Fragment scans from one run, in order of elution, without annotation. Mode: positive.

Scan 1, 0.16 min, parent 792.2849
#1 83.0608, 103
#2 110.0604, 56
#3 125.0711, 999
#4 126.0678, 79
#5 172.0601, 849
#6 214.0710, 328
#7 232.0801, 597
#8 233.0875, 89
#9 426.1193, 138
#10 594.2134, 76

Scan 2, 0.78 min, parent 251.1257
#1 70.0654, 47
#2 98.0600, 30
#3 120.0829, 49
#4 122.0977, 23
#5 125.0706, 153
#6 137.0573, 29
#7 167.1176, 235
#8 194.1255, 31
#9 195.1124, 999
#10 196.1164, 42

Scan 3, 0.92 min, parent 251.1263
#1 98.0630, 62
#2 105.0713, 72
#3 119.0869, 57
#4 120.0797, 69
#5 123.0804, 131
#6 125.0701, 164
#7 137.0580, 65
#8 160.0803, 63
#9 167.1178, 407
#10 195.1127, 999

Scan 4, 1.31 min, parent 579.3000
#1 112.0787, 76
#2 199.1200, 123
#3 225.0875, 120
#4 265.1265, 139
#5 346.1704, 147
#6 356.1804, 98
#7 459.2550, 999
#8 460.2592, 121
#9 543.2830, 80
#10 579.2952, 374

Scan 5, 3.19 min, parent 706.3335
#1 213.1239, 999
#2 214.1270, 80
#3 219.0795, 135
#4 243.0785, 103
#5 253.1185, 82
#6 281.1199, 130
#7 332.1645, 271
#8 346.1780, 142
#9 430.1989, 236
#10 494.2232, 197

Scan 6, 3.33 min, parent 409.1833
#1 110.0721, 14
#2 136.0777, 17
#3 175.1203, 13
#4 233.0730, 13
#5 277.1015, 13
#6 349.1826, 161
#7 350.1844, 27
#8 361.2213, 13
#9 407.1886, 549
#10 409.1827, 999

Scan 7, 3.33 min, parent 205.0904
#1 100.9908, 691
#2 119.0009, 472
#3 120.0807, 183
#4 126.0436, 374
#5 139.0510, 423
#6 145.0175, 999
#7 161.0646, 450
#8 163.0285, 963
#9 181.0393, 490
#10 189.0424, 762

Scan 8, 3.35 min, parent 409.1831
#1 349.1833, 381
#2 350.1864, 69
#3 407.1880, 999
#4 409.1864, 111

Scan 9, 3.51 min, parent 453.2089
#1 393.2089, 303
#2 394.2115, 48
#3 451.2140, 999
#4 453.2118, 138

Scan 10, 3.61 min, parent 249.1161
#1 100.9903, 391
#2 145.0168, 963
#3 161.0641, 694
#4 163.0274, 916
#5 181.0385, 435
#6 189.0424, 999
#7 205.0897, 337
#8 207.0524, 860
#9 227.1035, 522
#10 233.0688, 857

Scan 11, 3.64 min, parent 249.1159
#1 100.9899, 196
#2 139.0502, 229
#3 145.0161, 581
#4 161.0630, 398
#5 163.0271, 819
#6 181.0388, 239
#7 189.0426, 999
#8 207.0514, 446
#9 227.1018, 346
#10 233.0698, 711

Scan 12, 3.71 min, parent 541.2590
#1 481.2593, 6
#2 539.2654, 71
#3 541.2596, 999

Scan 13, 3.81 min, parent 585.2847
#1 133.0858, 6
#2 213.1227, 30
#3 267.1573, 8
#4 525.2891, 9
#5 583.2902, 132
#6 585.2853, 999

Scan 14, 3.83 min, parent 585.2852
#1 213.1226, 30
#2 525.2857, 90
#3 583.2910, 999
#4 585.2866, 362

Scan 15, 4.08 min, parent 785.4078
#1 133.0847, 6
#2 785.4078, 999

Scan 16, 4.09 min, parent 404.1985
#1 99.0431, 49
#2 133.0850, 50
#3 347.1648, 55
#4 349.1814, 58
#5 387.2018, 51
#6 391.1909, 65
#7 393.2059, 51
#8 401.6916, 54
#9 402.2247, 292
#10 404.1988, 999

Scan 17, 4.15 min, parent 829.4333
#1 133.0850, 6
#2 213.1223, 8
#3 829.4331, 999

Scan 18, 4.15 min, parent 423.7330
#1 89.0592, 98
#2 126.0905, 38
#3 133.0848, 74
#4 149.0584, 77
#5 180.1000, 999
#6 181.1043, 64
#7 233.0729, 47
#8 301.1279, 40
#9 347.1642, 49
#10 391.1900, 52

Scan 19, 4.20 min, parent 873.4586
#1 89.0581, 6
#2 133.0848, 15
#3 177.1096, 6
#4 180.1002, 6
#5 305.1842, 7
#6 873.4583, 999

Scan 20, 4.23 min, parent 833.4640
#1 133.0838, 7
#2 829.4346, 7
#3 830.4367, 31
#4 831.4368, 12
#5 833.4632, 999

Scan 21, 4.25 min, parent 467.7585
#1 89.0589, 999
#2 99.0429, 556
#3 133.0839, 895
#4 349.1807, 399
#5 375.1951, 341
#6 391.1919, 499
#7 393.2073, 677
#8 419.2212, 409
#9 435.2189, 439
#10 437.2318, 563

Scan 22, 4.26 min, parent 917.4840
#1 133.0855, 13
#2 303.1687, 6
#3 917.4841, 999

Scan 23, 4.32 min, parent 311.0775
#1 92.0490, 175
#2 108.0434, 354
#3 154.0592, 99
#4 155.0667, 65
#5 156.0096, 346
#6 156.0751, 999
#7 173.0564, 89
#8 218.0205, 85
#9 245.1003, 119
#10 311.0775, 167

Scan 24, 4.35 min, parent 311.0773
#1 92.0486, 176
#2 108.0434, 365
#3 154.0595, 126
#4 155.0677, 56
#5 156.0096, 410
#6 156.0750, 999
#7 173.0564, 70
#8 218.0204, 100
#9 245.1005, 104
#10 311.0775, 171

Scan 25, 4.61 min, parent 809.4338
#1 89.0582, 118
#2 133.0836, 216
#3 177.1091, 107
#4 437.2288, 53
#5 481.2531, 70
#6 525.2789, 66
#7 569.3052, 66
#8 806.4205, 113
#9 806.9213, 112
#10 809.4281, 999

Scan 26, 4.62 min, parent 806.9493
#1 87.0428, 127
#2 89.0582, 456
#3 131.0682, 96
#4 133.0835, 999
#5 177.1089, 428
#6 437.2273, 113
#7 481.2535, 135
#8 525.2795, 165
#9 569.3041, 142
#10 613.3292, 97

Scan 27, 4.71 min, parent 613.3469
#1 87.0427, 152
#2 89.0582, 801
#3 133.0833, 999
#4 177.1087, 312
#5 349.1764, 157
#6 393.2017, 176
#7 437.2276, 246
#8 481.2527, 304
#9 525.2776, 362
#10 569.3032, 299

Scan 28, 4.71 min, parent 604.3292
#1 89.0583, 730
#2 133.0834, 999
#3 177.1085, 334
#4 305.1510, 194
#5 349.1764, 255
#6 393.2025, 331
#7 437.2271, 435
#8 481.2527, 633
#9 525.2783, 689
#10 569.3033, 535

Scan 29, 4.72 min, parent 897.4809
#1 89.0581, 149
#2 133.0833, 363
#3 177.1080, 138
#4 481.2512, 49
#5 525.2804, 50
#6 569.3025, 61
#7 613.3287, 57
#8 894.4674, 57
#9 894.9697, 66
#10 897.4772, 999

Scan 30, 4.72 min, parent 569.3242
#1 87.0438, 247
#2 89.0582, 723
#3 111.0415, 112
#4 115.0731, 251
#5 133.0833, 999
#6 137.0565, 129
#7 177.1078, 291
#8 437.2262, 114
#9 481.2501, 113
#10 525.2781, 121

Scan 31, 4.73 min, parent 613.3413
#1 87.0423, 223
#2 89.0576, 884
#3 133.0827, 999
#4 155.0660, 115
#5 177.1076, 376
#6 393.2000, 126
#7 437.2240, 212
#8 481.2491, 240
#9 525.2749, 258
#10 569.2993, 253

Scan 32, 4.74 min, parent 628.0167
#1 87.0422, 184
#2 89.0578, 731
#3 133.0827, 999
#4 177.1079, 337
#5 437.2252, 202
#6 468.2376, 225
#7 481.2500, 309
#8 525.2744, 333
#9 569.3005, 348
#10 613.3251, 247

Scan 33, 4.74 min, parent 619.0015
#1 89.0577, 736
#2 133.0827, 999
#3 177.1072, 379
#4 393.1995, 285
#5 437.2253, 387
#6 481.2491, 519
#7 525.2749, 623
#8 539.9938, 235
#9 569.3002, 578
#10 613.3257, 371

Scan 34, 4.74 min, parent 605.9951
#1 87.0424, 288
#2 89.0576, 956
#3 133.0827, 999
#4 177.1071, 394
#5 393.1996, 317
#6 437.2247, 420
#7 481.2497, 559
#8 525.2748, 719
#9 569.2985, 597
#10 604.3064, 264

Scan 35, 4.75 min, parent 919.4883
#1 87.0416, 49
#2 89.0579, 178
#3 133.0827, 420
#4 177.1076, 174
#5 525.2755, 49
#6 569.3019, 56
#7 916.4769, 58
#8 916.9830, 63
#9 917.4857, 49
#10 919.4843, 999

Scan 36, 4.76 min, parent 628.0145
#1 87.0416, 218
#2 89.0571, 874
#3 133.0820, 999
#4 177.1068, 356
#5 303.1613, 289
#6 437.2220, 135
#7 481.2472, 235
#8 525.2722, 260
#9 569.2983, 213
#10 613.3232, 169

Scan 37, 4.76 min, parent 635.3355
#1 89.0570, 638
#2 133.0816, 999
#3 177.1071, 365
#4 437.2211, 345
#5 481.2471, 406
#6 525.2729, 548
#7 569.2958, 481
#8 613.3226, 441
#9 633.3179, 448
#10 633.6536, 383

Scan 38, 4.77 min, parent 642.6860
#1 89.0574, 627
#2 133.0818, 909
#3 177.1068, 321
#4 437.2235, 203
#5 481.2484, 300
#6 525.2712, 373
#7 569.2972, 343
#8 613.3220, 265
#9 639.3358, 999
#10 640.3401, 539

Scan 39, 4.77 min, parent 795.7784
#1 87.0417, 143
#2 89.0573, 489
#3 133.0820, 999
#4 177.1069, 413
#5 283.1667, 117
#6 393.1972, 100
#7 437.2229, 109
#8 481.2487, 117
#9 525.2694, 108
#10 569.2953, 116

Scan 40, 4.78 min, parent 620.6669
#1 89.0570, 779
#2 133.0820, 999
#3 177.1063, 320
#4 437.2237, 314
#5 477.9758, 298
#6 481.2469, 397
#7 525.2717, 391
#8 539.9885, 680
#9 569.2984, 356
#10 613.3223, 312

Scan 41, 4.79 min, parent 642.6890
#1 89.0570, 801
#2 133.0817, 999
#3 177.1060, 306
#4 303.1600, 183
#5 481.2466, 193
#6 525.2715, 216
#7 569.2936, 195
#8 613.3203, 182
#9 639.3342, 470
#10 640.3372, 268

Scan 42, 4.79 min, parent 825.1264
#1 89.0572, 464
#2 133.0816, 999
#3 177.1065, 440
#4 327.1897, 103
#5 371.2152, 102
#6 393.1968, 116
#7 437.2216, 143
#8 481.2475, 117
#9 525.2710, 132
#10 569.2959, 103

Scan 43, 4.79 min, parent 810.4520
#1 87.0416, 133
#2 89.0569, 593
#3 133.0814, 999
#4 177.1060, 489
#5 327.1901, 115
#6 437.2238, 148
#7 481.2458, 145
#8 525.2723, 125
#9 569.2977, 126
#10 808.4069, 170

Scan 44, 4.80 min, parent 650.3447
#1 89.0571, 897
#2 133.0815, 999
#3 177.1060, 519
#4 393.1975, 422
#5 437.2214, 515
#6 481.2456, 745
#7 525.2715, 738
#8 569.2955, 719
#9 613.3199, 594
#10 648.3279, 414

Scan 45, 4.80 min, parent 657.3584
#1 89.0572, 824
#2 133.0816, 999
#3 177.1058, 335
#4 303.1615, 160
#5 393.1958, 123
#6 437.2224, 171
#7 481.2452, 189
#8 525.2712, 264
#9 569.2964, 235
#10 613.3190, 180

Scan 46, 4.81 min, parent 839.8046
#1 87.0420, 131
#2 89.0574, 538
#3 133.0819, 999
#4 177.1066, 396
#5 221.1310, 112
#6 393.1980, 123
#7 437.2218, 116
#8 481.2481, 147
#9 525.2745, 129
#10 569.2957, 136

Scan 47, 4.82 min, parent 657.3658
#1 89.0570, 634
#2 133.0819, 999
#3 177.1066, 347
#4 303.1612, 184
#5 393.1984, 185
#6 437.2234, 228
#7 481.2477, 268
#8 525.2715, 356
#9 569.2971, 280
#10 613.3184, 193

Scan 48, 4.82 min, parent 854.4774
#1 87.0417, 161
#2 89.0574, 460
#3 133.0815, 999
#4 177.1070, 506
#5 327.1930, 119
#6 349.1718, 114
#7 437.2234, 152
#8 481.2476, 156
#9 525.2712, 144
#10 569.2979, 140

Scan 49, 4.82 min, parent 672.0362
#1 87.0422, 162
#2 89.0570, 668
#3 133.0821, 999
#4 177.1065, 327
#5 393.2006, 184
#6 437.2235, 283
#7 481.2484, 398
#8 525.2731, 375
#9 569.2988, 342
#10 613.3226, 215

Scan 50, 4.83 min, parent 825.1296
#1 87.0419, 156
#2 89.0573, 435
#3 131.0663, 119
#4 133.0820, 999
#5 175.0924, 117
#6 177.1074, 421
#7 327.1906, 120
#8 393.1994, 106
#9 437.2184, 143
#10 481.2457, 121

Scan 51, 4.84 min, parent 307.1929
#1 83.0834, 49
#2 108.0781, 37
#3 122.0929, 840
#4 123.0966, 76
#5 126.0875, 58
#6 164.1024, 186
#7 180.0977, 56
#8 182.1124, 999
#9 183.1149, 90
#10 247.1733, 144

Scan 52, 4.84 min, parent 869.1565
#1 87.0418, 109
#2 89.0575, 488
#3 131.0668, 124
#4 133.0821, 999
#5 177.1071, 501
#6 371.2159, 113
#7 437.2247, 136
#8 481.2473, 135
#9 525.2715, 133
#10 569.2986, 141

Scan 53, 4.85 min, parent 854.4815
#1 87.0417, 189
#2 89.0573, 580
#3 131.0661, 126
#4 133.0822, 999
#5 177.1072, 583
#6 371.2181, 121
#7 481.2486, 151
#8 525.2718, 164
#9 569.2972, 120
#10 852.4417, 137

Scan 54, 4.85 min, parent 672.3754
#1 89.0576, 572
#2 133.0824, 999
#3 177.1068, 419
#4 349.1743, 209
#5 437.2220, 263
#6 481.2491, 404
#7 525.2748, 413
#8 569.2986, 348
#9 613.3231, 288
#10 657.3466, 202

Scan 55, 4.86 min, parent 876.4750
#1 89.0571, 502
#2 133.0820, 999
#3 177.1082, 321
#4 393.1988, 298
#5 437.2233, 346
#6 481.2483, 454
#7 525.2747, 423
#8 569.2970, 303
#9 613.3232, 267
#10 876.4627, 537

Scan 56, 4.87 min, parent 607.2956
#1 124.0729, 41
#2 180.0969, 999
#3 181.1008, 111
#4 301.1473, 105
#5 303.1624, 587
#6 304.1667, 98
#7 317.1416, 69
#8 464.2045, 45
#9 482.2179, 43
#10 484.2324, 39

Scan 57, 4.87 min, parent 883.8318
#1 87.0424, 138
#2 89.0575, 482
#3 131.0665, 101
#4 133.0822, 999
#5 177.1071, 436
#6 221.1323, 92
#7 393.1994, 96
#8 481.2478, 136
#9 525.2711, 162
#10 569.3007, 92

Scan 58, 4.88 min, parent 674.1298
#1 87.0421, 201
#2 89.0575, 655
#3 133.0819, 999
#4 134.0855, 120
#5 177.1072, 335
#6 437.2260, 121
#7 445.1492, 111
#8 481.2504, 159
#9 525.2720, 156
#10 569.2970, 206

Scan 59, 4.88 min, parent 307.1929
#1 122.0934, 859
#2 126.0881, 179
#3 136.0717, 200
#4 137.0533, 113
#5 138.0880, 165
#6 164.0656, 235
#7 164.1014, 157
#8 180.0967, 578
#9 182.1125, 999
#10 247.1753, 145

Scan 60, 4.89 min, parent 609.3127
#1 124.0727, 73
#2 180.0975, 999
#3 181.1007, 117
#4 182.0763, 35
#5 287.1331, 33
#6 301.1482, 41
#7 303.1632, 560
#8 304.1664, 102
#9 317.1433, 50
#10 484.2302, 50

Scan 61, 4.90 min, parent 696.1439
#1 89.0576, 641
#2 133.0825, 999
#3 177.1078, 362
#4 349.1732, 132
#5 437.2227, 167
#6 481.2494, 139
#7 525.2761, 219
#8 569.2995, 214
#9 613.3235, 171
#10 657.3461, 157

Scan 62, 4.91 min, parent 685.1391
#1 89.0582, 678
#2 133.0825, 999
#3 137.0547, 185
#4 177.1073, 404
#5 209.0729, 184
#6 393.2005, 174
#7 437.2253, 182
#8 481.2483, 174
#9 569.2991, 175
#10 683.3630, 310

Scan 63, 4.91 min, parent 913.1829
#1 87.0424, 148
#2 89.0576, 534
#3 133.0824, 999
#4 177.1074, 578
#5 393.2014, 173
#6 429.2512, 138
#7 437.2252, 136
#8 481.2497, 230
#9 569.2989, 151
#10 613.3199, 134

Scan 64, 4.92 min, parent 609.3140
#1 124.0727, 59
#2 164.0670, 35
#3 180.0979, 999
#4 181.1013, 103
#5 182.0770, 40
#6 287.1331, 33
#7 303.1634, 448
#8 304.1668, 74
#9 484.2331, 33
#10 486.2471, 31

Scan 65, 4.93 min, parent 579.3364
#1 87.0423, 254
#2 89.0576, 684
#3 124.0777, 338
#4 133.0825, 999
#5 177.1087, 519
#6 180.0980, 412
#7 298.1598, 365
#8 422.2361, 306
#9 547.3165, 241
#10 577.3171, 251

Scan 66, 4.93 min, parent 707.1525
#1 87.0414, 182
#2 89.0578, 469
#3 133.0826, 999
#4 177.1081, 339
#5 180.0970, 340
#6 303.1640, 153
#7 437.2274, 146
#8 569.3018, 282
#9 613.3251, 237
#10 657.3492, 147

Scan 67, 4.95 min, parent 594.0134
#1 89.0586, 328
#2 102.0668, 158
#3 133.0835, 528
#4 343.1589, 934
#5 344.1648, 999
#6 345.1711, 507
#7 468.2378, 255
#8 469.2472, 194
#9 470.2553, 469
#10 591.3052, 219

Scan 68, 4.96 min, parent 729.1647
#1 89.0574, 656
#2 113.0577, 155
#3 133.0828, 999
#4 177.1085, 244
#5 180.0976, 173
#6 437.2253, 227
#7 481.2514, 135
#8 525.2761, 185
#9 613.3254, 195
#10 727.3809, 262

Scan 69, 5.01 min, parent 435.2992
#1 130.0613, 309
#2 144.0408, 999
#3 237.1574, 373
#4 239.1738, 356
#5 251.1731, 309
#6 255.1679, 502
#7 309.1148, 509
#8 363.2573, 660
#9 381.2680, 713
#10 399.2817, 542

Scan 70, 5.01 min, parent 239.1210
#1 77.0361, 57
#2 105.0310, 999
#3 106.0328, 30
#4 109.0975, 39
#5 121.0986, 84
#6 123.0761, 109
#7 137.0909, 60
#8 157.0134, 41
#9 163.0708, 163
#10 163.1087, 32

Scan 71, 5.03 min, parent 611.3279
#1 124.0726, 34
#2 180.0974, 999
#3 181.1007, 106
#4 182.0766, 34
#5 303.1631, 251
#6 304.1662, 49
#7 305.1772, 32
#8 484.2325, 28
#9 486.2473, 27
#10 609.3315, 63

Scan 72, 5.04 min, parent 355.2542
#1 105.0667, 379
#2 133.0978, 459
#3 135.1139, 300
#4 145.0977, 496
#5 147.1113, 271
#6 159.1124, 677
#7 161.1282, 287
#8 180.0971, 999
#9 247.1626, 275
#10 355.2539, 515

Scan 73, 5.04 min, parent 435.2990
#1 130.0616, 964
#2 161.1293, 197
#3 164.0676, 351
#4 199.1182, 491
#5 255.1431, 999
#6 261.1053, 202
#7 271.1634, 203
#8 311.1302, 268
#9 381.2723, 216
#10 397.2631, 240

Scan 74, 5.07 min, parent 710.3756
#1 133.0830, 586
#2 343.1573, 377
#3 458.1971, 901
#4 459.2034, 999
#5 466.2237, 396
#6 583.2764, 895
#7 584.2826, 577
#8 585.2904, 519
#9 708.3601, 960
#10 710.3757, 952

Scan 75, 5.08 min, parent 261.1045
#1 79.0528, 61
#2 81.0683, 59
#3 107.0842, 62
#4 109.0618, 55
#5 123.0793, 103
#6 125.0559, 53
#7 139.0701, 53
#8 259.1086, 113
#9 261.1037, 999

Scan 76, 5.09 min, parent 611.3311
#1 124.0728, 26
#2 180.0985, 999
#3 181.1016, 114
#4 182.0783, 38
#5 303.1645, 225
#6 304.1665, 33
#7 305.1778, 27
#8 484.2349, 28
#9 486.2444, 25
#10 609.3319, 47

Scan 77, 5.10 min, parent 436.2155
#1 109.0998, 69
#2 121.0986, 80
#3 123.0790, 66
#4 130.0629, 137
#5 144.0415, 999
#6 145.0452, 105
#7 161.0916, 73
#8 161.1298, 63
#9 166.0832, 86
#10 169.0989, 85

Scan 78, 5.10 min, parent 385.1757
#1 107.0830, 122
#2 121.0620, 135
#3 123.0395, 114
#4 123.0764, 91
#5 135.0777, 97
#6 145.0980, 97
#7 181.0816, 113
#8 197.0733, 95
#9 255.1155, 240
#10 383.2820, 999

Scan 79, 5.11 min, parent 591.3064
#1 299.1340, 328
#2 348.2016, 129
#3 406.2060, 125
#4 421.2289, 128
#5 464.2106, 608
#6 465.2160, 482
#7 466.2251, 999
#8 467.2291, 302
#9 589.2921, 158
#10 591.3055, 222

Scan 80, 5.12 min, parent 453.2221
#1 133.0984, 173
#2 145.0987, 242
#3 147.1141, 170
#4 159.1141, 216
#5 199.1459, 158
#6 213.1608, 251
#7 245.1494, 159
#8 261.1791, 213
#9 355.2570, 999
#10 356.2606, 264

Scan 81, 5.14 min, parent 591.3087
#1 299.1352, 339
#2 348.2024, 83
#3 406.2064, 91
#4 421.2301, 72
#5 464.2119, 352
#6 465.2177, 277
#7 466.2269, 999
#8 467.2305, 298
#9 589.2935, 106
#10 591.3085, 223

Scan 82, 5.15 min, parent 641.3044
#1 180.0995, 999
#2 181.1025, 104
#3 303.1668, 271
#4 308.1093, 423
#5 374.1239, 116
#6 398.2035, 172
#7 429.1602, 177
#8 498.2025, 163
#9 500.2189, 95
#10 516.2200, 110

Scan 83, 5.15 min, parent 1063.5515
#1 464.2124, 85
#2 465.2186, 110
#3 466.2255, 181
#4 467.2297, 58
#5 589.2938, 619
#6 590.2953, 266
#7 591.3094, 999
#8 592.3121, 371
#9 593.3196, 120
#10 594.3234, 31

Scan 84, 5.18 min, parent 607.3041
#1 148.0731, 244
#2 166.0843, 999
#3 180.0995, 646
#4 273.1562, 199
#5 287.1355, 151
#6 291.1659, 343
#7 301.1505, 197
#8 345.1402, 183
#9 464.2121, 212
#10 465.2167, 200

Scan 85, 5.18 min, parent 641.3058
#1 180.0995, 999
#2 206.0779, 102
#3 301.1518, 213
#4 303.1664, 329
#5 308.1091, 384
#6 400.2178, 177
#7 429.1585, 463
#8 430.1623, 97
#9 431.1758, 156
#10 518.2430, 130

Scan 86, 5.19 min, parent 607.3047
#1 148.0741, 271
#2 166.0844, 999
#3 168.0996, 144
#4 180.0999, 518
#5 273.1566, 145
#6 291.1664, 229
#7 293.1824, 125
#8 303.1654, 114
#9 305.1470, 118
#10 484.2380, 119

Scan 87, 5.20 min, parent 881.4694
#1 466.2290, 149
#2 589.2964, 120
#3 591.3136, 174
#4 631.3098, 163
#5 632.3097, 93
#6 633.3223, 350
#7 634.3250, 146
#8 757.3911, 87
#9 879.4526, 213
#10 881.4684, 999

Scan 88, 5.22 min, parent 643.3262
#1 180.1002, 999
#2 181.1032, 111
#3 303.1680, 99
#4 305.1819, 53
#5 308.1098, 140
#6 310.1246, 51
#7 400.2193, 59
#8 429.1595, 57
#9 435.2076, 54
#10 500.2197, 68

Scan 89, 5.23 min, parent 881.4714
#1 466.2276, 158
#2 587.2783, 160
#3 589.2955, 239
#4 591.3116, 161
#5 631.3062, 320
#6 633.3226, 488
#7 634.3279, 190
#8 756.3862, 141
#9 879.4592, 471
#10 881.4695, 999

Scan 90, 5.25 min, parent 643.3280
#1 180.1009, 999
#2 181.1035, 137
#3 301.1526, 59
#4 303.1691, 115
#5 308.1113, 114
#6 310.1236, 48
#7 400.2197, 63
#8 435.2082, 52
#9 498.2160, 48
#10 500.2208, 59

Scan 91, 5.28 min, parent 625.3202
#1 464.2169, 173
#2 482.2261, 253
#3 483.2297, 71
#4 500.2358, 325
#5 501.2393, 121
#6 540.0029, 128
#7 607.3085, 77
#8 622.0249, 999
#9 623.0286, 253
#10 625.3200, 161

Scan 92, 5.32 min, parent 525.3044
#1 180.1018, 219
#2 233.1262, 182
#3 340.2011, 999
#4 341.2029, 227
#5 382.2130, 265
#6 398.2054, 668
#7 400.2201, 605
#8 465.2797, 184
#9 507.2973, 185
#10 525.3068, 305

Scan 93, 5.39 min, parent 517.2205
#1 97.0663, 97
#2 137.0595, 116
#3 142.9388, 999
#4 183.0639, 109
#5 197.0774, 118
#6 237.1080, 133
#7 419.2521, 275
#8 437.2614, 197
#9 447.2924, 153
#10 517.2238, 226

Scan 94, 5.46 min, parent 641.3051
#1 301.1485, 999
#2 302.1512, 247
#3 303.1303, 109
#4 329.1433, 121
#5 413.1630, 156
#6 429.1570, 452
#7 431.1722, 366
#8 432.1763, 127
#9 516.2236, 730
#10 517.2274, 237

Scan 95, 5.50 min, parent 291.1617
#1 81.0686, 46
#2 95.0819, 69
#3 106.0623, 83
#4 137.0565, 45
#5 137.0914, 59
#6 166.0817, 999
#7 234.1093, 65
#8 235.1189, 121
#9 280.1155, 81
#10 289.1172, 45

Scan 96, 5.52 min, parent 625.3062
#1 329.1626, 111
#2 464.2050, 236
#3 482.2139, 266
#4 500.2257, 289
#5 539.9922, 130
#6 589.2842, 121
#7 607.2941, 90
#8 622.0110, 999
#9 623.0147, 254
#10 625.3036, 114

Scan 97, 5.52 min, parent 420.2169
#1 130.0614, 179
#2 166.0816, 284
#3 167.0847, 39
#4 180.0973, 103
#5 255.1414, 57
#6 277.1292, 27
#7 280.1131, 33
#8 295.1361, 999
#9 296.1399, 186
#10 297.1482, 50

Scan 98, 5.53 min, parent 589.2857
#1 89.0573, 354
#2 102.0643, 215
#3 124.0781, 248
#4 133.0827, 567
#5 177.1072, 310
#6 180.0974, 271
#7 343.1570, 659
#8 344.1638, 367
#9 345.1362, 999
#10 346.1383, 217

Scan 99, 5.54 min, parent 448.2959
#1 145.0980, 693
#2 147.1129, 581
#3 159.1140, 338
#4 199.1425, 400
#5 213.1583, 373
#6 309.2505, 939
#7 325.2454, 999
#8 353.2413, 315
#9 355.2561, 534
#10 371.2491, 435

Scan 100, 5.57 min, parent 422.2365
#1 108.0785, 47
#2 130.0627, 999
#3 131.0657, 107
#4 150.0887, 44
#5 168.0987, 407
#6 169.1012, 46
#7 180.0983, 293
#8 181.1019, 37
#9 293.1807, 63
#10 295.1389, 67

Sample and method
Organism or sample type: Homo sapiens
MS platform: maXis
Study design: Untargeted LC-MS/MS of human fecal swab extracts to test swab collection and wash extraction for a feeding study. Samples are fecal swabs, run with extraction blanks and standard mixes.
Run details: extract: 90% ethanol, resuspended in 50% methanol; method: C18 RP-UHPLC, positive ESI, Bruker maXis Impact HD; material: feces (swab extract)
Project: feeding study
Keywords: human, fecal, swab wash test
